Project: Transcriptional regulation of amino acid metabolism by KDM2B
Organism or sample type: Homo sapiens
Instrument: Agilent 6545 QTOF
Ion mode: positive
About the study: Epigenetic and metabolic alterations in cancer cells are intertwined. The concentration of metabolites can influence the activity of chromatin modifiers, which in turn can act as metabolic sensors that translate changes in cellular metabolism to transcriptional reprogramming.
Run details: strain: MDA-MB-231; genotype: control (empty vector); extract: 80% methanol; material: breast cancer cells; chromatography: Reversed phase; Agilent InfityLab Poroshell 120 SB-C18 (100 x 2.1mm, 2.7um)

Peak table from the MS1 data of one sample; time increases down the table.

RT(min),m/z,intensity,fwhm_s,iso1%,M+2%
1.54,386.0252,2.5e5,4,-,-
1.54,275.0729,2.4e5,6,-,-
1.54,592.9401,2.4e5,13,-,-
1.54,391.1927,2.0e5,3,-,-
1.54,623.9457,1.9e5,14,-,-
1.54,717.1155,1.9e5,3,-,-
1.54,433.3306,1.7e5,14,-,-
1.54,267.0581,1.6e5,3,-,-
1.54,383.1636,1.5e5,3,-,-
1.55,158.9636,5.6e5,8,-,-
1.55,590.0893,5.3e5,5,20,-
1.55,169.0104,3.8e5,4,-,-
1.55,246.1440,3.2e5,4,-,-
1.55,226.1041,3.1e5,4,-,-
1.55,260.1960,2.0e5,4,-,-
1.55,245.0759,1.6e5,3,-,-
1.55,634.0519,1.5e5,4,-,-
1.56,190.9920,1.2e6,6,-,-
1.56,233.1123,8.5e5,4,10,-
1.56,200.0316,5.1e5,4,-,-
1.56,230.1127,3.7e5,6,-,-
1.56,134.9962,3.2e5,10,-,-
1.56,412.0412,2.5e5,5,-,-
1.56,134.0806,1.9e5,3,-,-
1.56,192.1590,1.8e5,7,-,-
1.56,333.0868,1.6e5,3,-,-
1.56,369.1316,1.6e5,5,-,-
1.56,255.0948,1.5e5,3,-,-
1.57,235.1644,1.3e6,3,-,-
1.57,279.1538,1.2e6,4,12,-
1.57,203.1384,1.1e6,4,-,-
1.57,374.0414,9.9e5,5,14,48
1.57,126.0546,7.5e5,7,-,-
1.57,83.0495,4.3e5,7,-,-
1.57,625.0818,4.1e5,3,-,-
1.57,220.0082,3.1e5,5,-,-
1.57,261.1440,3.0e5,3,-,-
1.57,257.1463,3.0e5,3,-,-
1.57,483.9901,3.0e5,14,17,-
1.57,301.1100,2.8e5,3,-,-
1.57,282.0079,2.7e5,3,-,-
1.57,396.0225,2.4e5,3,-,-
1.57,298.0242,2.2e5,3,-,-
1.57,156.0418,2.0e5,3,-,-
1.57,212.9740,2.0e5,5,-,-
1.57,175.9848,1.8e5,6,-,-
1.57,677.9927,1.6e5,3,-,-
1.57,187.0208,1.6e5,5,-,-
1.59,360.0827,1.1e6,4,-,-
1.59,132.9580,6.4e5,16,-,-
1.59,158.0806,3.2e5,3,-,-
1.59,95.0857,1.9e5,21,-,-
1.60,227.0423,4.2e5,3,-,-
1.60,420.3181,3.0e5,11,-,-
1.60,268.1034,2.2e5,22,-,-
1.61,364.0638,1.2e6,3,-,-
1.61,708.0772,8.1e5,3,-,-
1.61,178.0859,6.3e5,5,-,-
1.61,523.9973,2.0e5,6,-,-
1.61,327.0073,1.8e5,23,-,-
1.61,129.0545,1.5e5,8,-,-
1.62,112.0505,1.3e6,3,-,-
1.62,168.0651,9.6e5,3,-,-
1.62,228.0973,6.3e5,3,-,-
1.62,158.1172,3.6e5,3,-,-
1.62,300.1195,1.9e5,3,-,-
1.63,134.1173,1.3e6,3,-,-
1.63,139.0499,1.2e6,4,-,-
1.63,993.1801,6.4e5,3,-,-
1.63,359.5205,2.8e5,4,-,-
1.63,513.0621,2.5e5,3,-,-
1.63,194.1172,2.2e5,9,-,-
1.63,208.0808,1.8e5,3,-,-
1.64,429.1538,5.8e5,3,-,-
1.64,215.0806,4.1e5,3,-,-
1.64,957.7186,3.2e5,4,-,-
1.64,1100.7679,3.0e5,4,177,-
1.64,111.0441,2.3e5,23,-,-
1.65,638.1571,1.4e6,8,-,-
1.65,307.0826,7.5e5,6,-,-
1.65,645.1482,6.9e5,5,-,-
1.65,1100.2685,6.7e5,3,78,-
1.65,245.0584,6.7e5,5,-,-
1.65,354.0949,6.7e5,10,-,-
1.65,946.7254,5.8e5,3,85,-
1.65,944.2361,4.9e5,5,-,-
1.65,362.0095,4.2e5,8,-,-
1.65,172.1519,3.8e5,19,-,-
1.65,653.1257,3.1e5,7,-,-
1.65,181.0437,3.1e5,3,-,-
1.65,283.2626,2.5e5,284,-,-
1.67,162.0216,1.0e6,4,-,-
1.67,1075.7979,9.6e5,5,92,-
1.67,647.1626,8.8e5,5,27,-
1.67,263.0685,7.8e5,5,-,-
1.67,142.0318,5.9e5,5,-,-
1.67,97.7308,5.7e5,3,-,-
1.67,526.1803,5.4e5,5,-,-
1.67,274.1035,3.8e5,5,-,-
1.67,395.4052,3.4e5,40,-,-
1.67,1086.7873,3.4e5,4,113,-
1.67,397.1642,3.2e5,8,-,-
1.67,867.9971,3.1e5,8,-,-
1.67,583.2008,3.0e5,5,-,-
1.67,173.0906,2.8e5,6,-,-
1.67,540.1597,2.5e5,4,-,-
1.67,491.1559,2.0e5,6,-,-
1.67,105.6478,1.8e5,5,-,-
1.68,322.0693,4.5e5,5,-,-
1.68,321.0852,3.9e5,5,-,-
1.68,933.2458,2.7e5,5,-,-
1.68,356.0744,2.6e5,8,-,-
1.68,393.0281,2.3e5,8,-,-
1.68,304.1134,2.3e5,5,-,-
1.69,247.1397,4.6e5,5,-,-
1.69,254.5884,4.6e5,3,-,-
1.69,508.1705,2.6e5,5,-,-
1.70,262.1274,1.4e6,5,-,-
1.70,134.0444,1.2e6,3,-,-
1.70,158.0443,1.1e6,5,-,-
1.70,639.1514,5.7e5,8,-,-
1.70,815.0836,5.5e5,8,-,-
1.70,205.0636,4.9e5,3,-,-
1.70,113.0209,4.4e5,5,-,-
1.70,132.1017,3.5e5,15,-,-
1.70,431.4465,3.5e5,78,-,-
1.70,91.0392,3.2e5,11,-,-
1.70,945.2401,3.1e5,5,-,-
1.70,244.1282,2.0e5,10,-,-
1.70,597.1627,1.8e5,3,-,-
1.70,139.0862,1.7e5,3,-,-
1.71,198.0368,1.1e6,7,-,-
1.71,250.0465,8.9e5,5,-,-
1.71,669.0916,4.0e5,8,-,-
1.71,361.0011,2.9e5,8,-,-
1.71,668.0846,2.8e5,7,-,-
1.71,327.0071,2.5e5,31,-,-
1.71,557.1304,2.2e5,4,-,-
1.71,451.0333,1.6e5,5,-,-
1.71,837.0661,1.5e5,3,-,-
1.72,251.0688,1.1e6,5,-,-
1.72,221.9815,1.1e6,7,-,-
1.72,101.0033,9.5e5,5,-,-
1.72,412.1366,7.8e5,4,-,-
1.72,190.9631,7.3e5,7,-,-
1.72,473.1356,4.6e5,3,-,-
1.72,379.1272,4.6e5,5,-,-
1.72,659.1371,3.8e5,7,-,-
1.72,157.0348,3.8e5,3,-,-
1.72,650.9447,3.2e5,6,-,-
1.72,325.1058,2.7e5,3,-,-
1.73,80.0250,5.4e5,6,-,-
1.73,231.0965,5.0e5,6,-,-
1.73,282.1188,3.4e5,3,-,-
1.73,143.0336,3.0e5,25,-,-
1.73,163.0596,2.2e5,13,-,-
1.73,269.2833,2.1e5,170,22,-
1.73,257.0531,1.9e5,6,-,-
1.75,352.0540,8.8e5,6,-,-
1.75,368.1480,8.6e5,4,13,-
1.75,131.0336,4.2e5,5,-,-
1.75,207.9659,3.2e5,8,-,-
1.76,241.0786,1.3e6,6,10,-
1.76,365.1119,7.5e5,4,-,-
1.76,171.0256,5.8e5,3,-,-
1.76,169.0349,4.6e5,4,-,-
1.76,174.1274,2.5e5,9,-,-
1.76,384.1423,2.3e5,6,-,-
1.76,229.1538,2.0e5,11,-,-
1.76,234.0966,1.8e5,9,-,-
1.76,302.1208,1.5e5,5,-,-
1.77,98.9844,1.3e6,15,-,-
1.77,529.9838,5.2e5,15,14,-
1.77,375.1973,2.5e5,3,-,-
1.77,204.0862,1.6e5,11,-,-
1.78,188.0345,1.2e6,5,-,-
1.78,264.1546,4.4e5,6,-,-
1.78,191.1455,2.8e5,31,-,-
1.78,196.1805,2.2e5,6,-,-
1.78,225.6220,2.0e5,3,-,-
1.78,420.0553,1.7e5,5,-,-
1.78,450.2366,1.6e5,3,-,-
1.78,592.9405,1.5e5,17,-,-
1.79,247.1282,1.1e6,4,11,-
1.79,189.1226,1.1e6,5,10,-
1.79,250.0368,4.3e5,8,-,-
1.79,415.4246,2.8e5,114,-,-
1.79,233.1121,2.7e5,4,-,-
1.79,382.1269,2.4e5,5,18,-
1.79,422.0343,1.6e5,14,-,-
1.79,322.1056,1.6e5,6,-,-
1.79,608.0867,1.6e5,13,18,-
1.80,405.2079,1.2e6,5,15,-
1.80,236.9972,8.3e5,6,-,-
1.80,160.1438,6.7e5,5,-,-
1.80,407.0418,5.2e5,5,17,-
1.80,509.1529,4.8e5,5,24,-
1.80,157.0128,4.6e5,6,-,-
1.80,366.0953,4.2e5,6,13,-
1.80,292.9587,2.2e5,6,-,-
